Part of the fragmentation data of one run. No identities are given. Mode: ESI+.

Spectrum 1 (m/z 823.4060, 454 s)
strong (>30%): 823.4092
weak (<5%): 797.9033 296.1862 784.4800 808.0396 298.1503 306.1423 447.2181 477.1734 509.3362 631.1768 815.9185 133.0848 191.1318

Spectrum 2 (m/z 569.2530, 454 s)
strong (>30%): 237.1127
medium (5-30%): 293.1783 209.1193 413.1193 238.1157 414.1304 159.0796 569.2510 141.0658 355.0750 355.0888 189.0575 207.0648 149.0248

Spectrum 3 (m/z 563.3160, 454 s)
strong (>30%): 247.1042 367.1918 429.1840 112.1113 440.3799 545.2988 481.2616 502.8298 207.0693 546.2975 135.0893 546.3539 293.1812 545.3917

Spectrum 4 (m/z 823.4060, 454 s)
strong (>30%): 823.4173
medium (5-30%): 507.2970
weak (<5%): 814.8691 808.7209 706.3715 805.3867 507.3483 436.1925 278.1692 734.3242 635.3158 509.3350 469.2730 656.1171

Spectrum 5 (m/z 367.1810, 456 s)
strong (>30%): 175.1234 285.1973 279.1911 109.1115 146.1050 281.1551 266.1558 349.2631 95.0529 245.1179 349.2405 150.0927 133.0596 137.0986

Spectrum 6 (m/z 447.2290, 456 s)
strong (>30%): 359.2567 429.2605 387.2164 325.0736 264.1443 407.2396 406.1934 411.2635 207.0612 404.3536 419.2869 317.2098 400.1806 429.2444

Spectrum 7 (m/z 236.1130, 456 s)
strong (>30%): 221.1197
medium (5-30%): 220.1100 222.1188 165.0689 206.0946 190.1705
weak (<5%): 220.1235 193.1034 91.0551 109.0668 130.0643 190.0646 105.0747 207.1332

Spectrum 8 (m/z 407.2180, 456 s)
strong (>30%): 389.2314 407.2126 319.2243 345.2409 349.2348
medium (5-30%): 303.2003 363.2436 320.2315 305.1840 237.1157 371.2665 347.2185 349.2112 277.1783

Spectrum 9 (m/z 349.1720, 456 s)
strong (>30%): 291.1572
medium (5-30%): 331.1879 163.0789 291.1984 193.0794 223.0980 331.2245 97.0662 273.1533 237.1151 138.0965 267.1793 289.1808 292.1654

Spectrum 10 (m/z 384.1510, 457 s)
strong (>30%): 91.0566 91.0503 259.0943 343.1932
medium (5-30%): 138.0910 103.0773 265.2305 81.0701 289.1665 321.2481 344.2085 307.1267 326.2057 248.1986

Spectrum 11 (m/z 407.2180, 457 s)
strong (>30%): 319.2269 389.2287 345.2421 349.2060 349.2399 363.2517 389.2166
medium (5-30%): 361.2403 389.2461 320.2295 390.2339 237.1152 366.1877 230.1597

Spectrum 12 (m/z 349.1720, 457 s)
strong (>30%): 291.1586
medium (5-30%): 291.1968 292.1624 261.1966 195.1061 119.0928 163.0730 197.1378 267.1899 193.0803 123.0830 137.0957 219.0526 331.1923

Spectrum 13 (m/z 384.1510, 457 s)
strong (>30%): 91.0541
medium (5-30%): 259.0947 196.1678 217.1102 121.1059
weak (<5%): 261.2147 139.0805 114.0946 123.1177 259.0874 100.1177 228.1917 107.0892 249.1134

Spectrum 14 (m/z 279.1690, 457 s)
strong (>30%): 201.0471
medium (5-30%): 98.0244 202.0521 180.1057
weak (<5%): 261.1708 179.0911 95.0861 173.0475 81.0698 178.0858 109.1074 83.0873 179.1548

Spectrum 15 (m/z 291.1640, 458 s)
strong (>30%): 137.0977 107.0882 147.1060 95.0863 121.1035 119.0919 132.0937 97.0551 135.0789 250.1617 143.0854
medium (5-30%): 123.0898 251.1134 273.1871

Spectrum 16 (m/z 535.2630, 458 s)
strong (>30%): 535.2577
medium (5-30%): 381.1510 477.2883 352.8025 235.1442 355.2532 435.2588 381.2523 475.2769 374.2336 475.3090 310.1438 242.1056 266.2215

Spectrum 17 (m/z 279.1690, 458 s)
strong (>30%): 201.0467 98.0242
medium (5-30%): 202.0507 180.1053
weak (<5%): 173.0564 261.1702 83.0872 251.1682 178.0857 67.0554 210.1302 265.1805 179.0904 173.0456

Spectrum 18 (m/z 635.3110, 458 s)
strong (>30%): 379.2822 263.0928 547.8470 629.9887 577.2981 487.2359 627.8216 284.2589 224.1695 341.1597 251.0942 581.4024 519.2278 553.3118

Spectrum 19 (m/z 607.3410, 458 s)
strong (>30%): 227.1294 213.1177 525.3115 384.2163 207.0639 470.6779 567.4266 572.3143 590.2800 356.0891 375.2685 356.2029 445.9978
medium (5-30%): 414.1325

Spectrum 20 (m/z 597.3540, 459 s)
strong (>30%): 343.2259 161.1386 421.3400 227.1839 205.0995 219.1791 580.3514 327.1985 271.2043 293.1739 160.1289 381.1834 383.2127 301.2117

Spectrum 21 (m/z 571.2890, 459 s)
strong (>30%): 227.1295 383.2117 171.0972 157.0846 125.0973 397.2228 245.1357 231.1235 171.1079 172.1033 413.1259 554.3034
medium (5-30%): 456.7652 254.2085

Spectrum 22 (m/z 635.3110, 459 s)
strong (>30%): 413.1186 207.0617 555.4124 601.8466 113.0643 126.1337 426.7491 112.1175 617.3468 618.3921 618.3286 490.2395 183.1185 515.2563

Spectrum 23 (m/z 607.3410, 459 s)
strong (>30%): 228.1346 554.3029 550.6478 402.2166 416.2366 417.2506 589.3666 227.1224 535.9166 384.2143
medium (5-30%): 129.0942 572.3242 461.1349 149.0231

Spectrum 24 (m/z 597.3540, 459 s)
strong (>30%): 597.3596
medium (5-30%): 501.5482 490.7343 245.1872 207.0681 421.3430 227.1842 354.2161 299.1969 579.2712 345.6798 203.1808 245.2002 580.4219

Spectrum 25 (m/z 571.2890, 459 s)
strong (>30%): 571.2849 171.1042 383.2064 227.1292 213.1105 365.1973
medium (5-30%): 153.0961 157.0938 125.0935 413.1413 207.0723 157.0855 355.0829 139.0798

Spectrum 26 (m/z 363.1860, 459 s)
strong (>30%): 322.1791
medium (5-30%): 135.0792 305.2059 323.1827 281.1412
weak (<5%): 305.1790 214.1426 345.2002 145.0611 243.1702 135.1173 345.2127 149.0974 275.2065

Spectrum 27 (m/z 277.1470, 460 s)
strong (>30%): 91.0562 107.0891 178.0857 119.0833 260.1650 93.0684 121.1003 119.0906 133.1030 135.1160 107.0805 221.1147 149.0288 232.1162

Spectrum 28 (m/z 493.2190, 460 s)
strong (>30%): 437.1737 435.2830 475.2637 333.1701 437.1882 475.2939 112.1095 447.2760 123.0836 279.2015 405.3030 361.2132 476.2723 421.2413

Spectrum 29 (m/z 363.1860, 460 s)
strong (>30%): 322.1775 135.0803
medium (5-30%): 305.2140 305.1753 345.2310 323.1866 275.1966 323.1740 123.0843
weak (<5%): 107.0486 345.2044 109.0654 187.0966 219.1682

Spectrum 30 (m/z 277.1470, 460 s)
strong (>30%): 260.1670 201.0472 107.0864 135.1226 121.1015 95.0851 178.0852 133.1012 93.0670 79.0544 123.0874 220.1180 93.0748 135.0803

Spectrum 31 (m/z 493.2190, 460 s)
strong (>30%): 437.1829 435.2664 433.2413 301.1778 296.1632
medium (5-30%): 431.2798 320.2147 291.1568 241.1486 433.2200 144.0496 405.3006 438.1878 476.2660

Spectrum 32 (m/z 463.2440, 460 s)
strong (>30%): 405.2209 375.2492 319.1862 445.2465 293.1350 317.1037 375.2632 446.2625 445.2669 405.2402 403.2478
medium (5-30%): 405.2604 418.2662 109.1044

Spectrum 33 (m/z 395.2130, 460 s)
strong (>30%): 337.2027 161.0969 121.1016 395.2076 149.1339 377.2256 149.1062 123.0822 142.1321 107.0849 151.0823 226.1221 133.0930 333.2299

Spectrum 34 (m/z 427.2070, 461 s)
strong (>30%): 277.1805 209.1213 221.1175
medium (5-30%): 217.1217 387.1784 209.1100 409.2204 207.1048 193.1219 133.1050 284.1830 95.0846 278.1844 145.1007

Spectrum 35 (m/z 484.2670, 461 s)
strong (>30%): 467.2380 135.0793 443.2213 439.1491 135.0853 384.1786 328.2391 443.1943
medium (5-30%): 384.3541 361.1270 385.2350 425.2297 262.1580 207.0710

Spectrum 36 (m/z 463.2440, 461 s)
strong (>30%): 317.1024 445.2654 375.2549 405.2250 405.2604
medium (5-30%): 380.9167 403.2046 385.2483 357.2419 319.1930 251.1333 422.2344 401.2680 221.1231

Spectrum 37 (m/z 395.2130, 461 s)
strong (>30%): 337.1974 377.2697 377.2261 308.1726 165.0920 89.0651 109.1050 333.2504 296.2025 261.1549 169.1650 135.1226 338.2249 135.1304

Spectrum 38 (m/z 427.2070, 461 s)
strong (>30%): 277.1825 209.1133 387.1854 221.1149 179.1597 133.1015
medium (5-30%): 278.1972 109.0977 278.1786 284.9975 387.1699 258.1174 85.0386 295.1673

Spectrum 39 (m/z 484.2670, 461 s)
strong (>30%): 135.0806 467.2337 329.0976 321.2130 466.2650 449.2605 466.3008 225.1045 467.2014 443.2551 443.2060 384.2234 373.1545 352.1945

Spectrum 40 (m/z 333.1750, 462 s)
strong (>30%): 245.1929 275.1699 315.1978 123.0820 235.1313 159.1212
medium (5-30%): 147.1257 145.1117 169.1076 275.1540 111.0881 175.1093 260.1719 105.0686

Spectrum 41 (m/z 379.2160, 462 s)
strong (>30%): 379.2124
medium (5-30%): 321.2061 361.2463 123.0818 212.1846 361.2283 164.1186 338.1682 321.2474 297.1743 362.2406 131.0818 251.1583 179.1174

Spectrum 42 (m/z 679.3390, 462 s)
strong (>30%): 655.8257 386.1265 443.2829 671.3326 519.2709 637.7733 662.4180 599.3800 509.7120 596.3685 250.1338 414.2098 199.1575 412.1809

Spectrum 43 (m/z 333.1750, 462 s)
strong (>30%): 275.1611 315.1956 173.1368 138.1001 149.1022 109.1080 245.1885 133.1011 147.1177 177.1008 205.1143 145.1075 252.2486 246.1889

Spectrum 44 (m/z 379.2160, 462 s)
strong (>30%): 261.1312 339.1546 321.2049 361.2407 319.1898 361.2272 333.1370 121.1021 237.2134 112.1108 168.1075 175.1046 185.1397 321.1689

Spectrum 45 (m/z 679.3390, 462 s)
strong (>30%): 679.3425
medium (5-30%): 568.3345
weak (<5%): 437.2361 545.4531 366.6864 355.1541 348.1379 563.2533 113.0649 625.2579 155.1110 268.1245 636.2942 591.2936

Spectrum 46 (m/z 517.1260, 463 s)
strong (>30%): 395.1100
medium (5-30%): 396.1201 273.0811 275.1348 105.0350 106.0459 395.0816 396.1016 105.0283 294.2412 177.1109 419.1674
weak (<5%): 255.0615 332.2078

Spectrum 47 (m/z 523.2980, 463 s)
strong (>30%): 360.7788 112.1116 327.1258 435.2987 505.2696 463.2636 371.1846 376.2393 483.2875 266.1737 505.2220 311.2341 463.3112 368.2899

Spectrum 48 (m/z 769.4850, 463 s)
strong (>30%): 769.4933
weak (<5%): 752.4147 668.8932 177.1181 375.1416 474.2542 512.7133 762.3669 695.9465 589.1718 207.0664 112.1166 680.8150 487.2371

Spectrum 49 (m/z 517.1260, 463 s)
strong (>30%): 395.1119
medium (5-30%): 105.0321 396.1134 251.0917 215.0672 418.2993
weak (<5%): 499.2802 190.1074 479.3073 351.2074 435.2250 111.0433 482.2981 379.1907

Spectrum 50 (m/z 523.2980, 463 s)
strong (>30%): 523.3029
medium (5-30%): 207.0770 461.2863 479.2851 115.0587 505.3590 443.8006 435.3513 482.1999 375.2309 354.2320 507.3346 349.2107 463.2774

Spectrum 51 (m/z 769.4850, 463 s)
strong (>30%): 769.4933
weak (<5%): 716.4241 413.1198 521.3641 752.1536 722.8531 733.4129 207.0677 669.3893 214.1230 566.8070 744.3990 669.7299 729.6431

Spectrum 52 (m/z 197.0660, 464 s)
strong (>30%): 141.0714 154.0789 182.0735 181.0645 179.0835 153.0745 153.0652
medium (5-30%): 115.0558 178.0777 152.0635 141.0813 128.0643 180.0957 180.0856

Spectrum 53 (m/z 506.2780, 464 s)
strong (>30%): 265.1118 334.1580 460.2517 489.2925 265.0979 134.0666 93.0706 302.2446 489.2246 112.1200 173.0856 447.2786 488.1978 450.2501

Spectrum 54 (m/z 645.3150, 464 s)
strong (>30%): 645.3183
weak (<5%): 101.0601 443.1081 610.4150 624.8975 443.1476 331.1676 488.3849 626.2891 296.3122 371.1666 414.1476 547.3433 477.3120

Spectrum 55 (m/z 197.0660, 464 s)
strong (>30%): 141.0709 154.0778 153.0708 179.0859 182.0717 115.0531 178.0768
medium (5-30%): 167.0862 155.0787 181.0634 152.0612 153.0768 128.0629 129.0708

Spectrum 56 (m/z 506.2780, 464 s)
strong (>30%): 447.2612 489.3084 265.1039 419.2797 465.4089 290.0631 445.2999 362.2119 316.2443 471.8055 407.2812 466.2387 261.1483 478.3210

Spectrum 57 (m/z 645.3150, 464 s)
strong (>30%): 207.0616 617.3338 545.3419 325.1577 627.3726 593.2637 503.0377 258.1532 135.0828 123.0812 265.7042 449.2047 432.2324 460.3471

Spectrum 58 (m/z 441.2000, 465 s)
strong (>30%): 355.2318 401.2177
medium (5-30%): 309.2287 401.1888 98.0635 318.1702 327.2323 401.2351 401.2549 139.0769 121.1067 204.1609 299.1652 401.1747

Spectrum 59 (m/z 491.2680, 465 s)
strong (>30%): 433.2597 473.2811 261.1512 210.1474 265.1064 434.2847 374.2343 409.2589 333.2281 347.2126 470.2974 109.1037 403.2514
medium (5-30%): 434.2597

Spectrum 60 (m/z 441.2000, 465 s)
strong (>30%): 355.2297 383.2080
medium (5-30%): 327.2267 297.1721 309.2216 401.1899 145.1050 301.6956 383.1824 203.1439 327.2426 423.1860 401.2079 278.2377

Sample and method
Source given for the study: cover crops
Preparation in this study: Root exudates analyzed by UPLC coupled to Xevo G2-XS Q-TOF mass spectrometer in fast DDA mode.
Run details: material: root exudate
Title: CoverCrop RootExudates LCMS/MS DDA
